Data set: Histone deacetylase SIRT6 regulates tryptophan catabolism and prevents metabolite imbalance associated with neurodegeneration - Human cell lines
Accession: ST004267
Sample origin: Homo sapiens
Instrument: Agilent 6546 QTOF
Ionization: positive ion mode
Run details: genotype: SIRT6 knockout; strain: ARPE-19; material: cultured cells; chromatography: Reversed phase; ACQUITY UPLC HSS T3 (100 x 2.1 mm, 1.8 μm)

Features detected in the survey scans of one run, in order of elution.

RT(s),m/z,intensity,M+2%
138,360.032,2.2e4,-
138,343.053,2.1e4,-
138,568.171,2.1e4,-
138,228.027,2.0e4,-
138,544.081,1.9e4,-
138,673.096,1.9e4,-
139,220.081,1.6e5,-
139,351.175,1.4e5,-
139,686.097,1.4e5,-
139,374.036,1.1e5,-
139,135.003,7.5e4,-
139,220.019,6.2e4,-
139,258.037,5.6e4,-
139,679.104,5.2e4,-
139,368.028,4.1e4,-
139,227.113,4.0e4,-
139,236.998,3.3e4,-
139,366.040,3.2e4,-
139,220.036,3.1e4,-
139,174.013,2.9e4,-
139,424.075,2.4e4,-
139,226.045,2.3e4,-
139,703.099,2.2e4,-
139,390.010,2.2e4,-
139,450.019,2.0e4,-
141,247.128,1.4e5,-
141,138.052,8.9e4,-
141,132.076,8.9e4,-
141,485.271,8.9e4,-
141,351.040,8.9e4,-
141,214.068,7.0e4,-
141,233.113,6.0e4,-
141,310.175,5.3e4,-
141,264.045,4.2e4,-
141,708.079,3.7e4,-
141,280.091,3.2e4,-
141,138.906,3.1e4,-
141,492.167,3.0e4,-
141,431.995,2.7e4,-
141,181.072,2.5e4,-
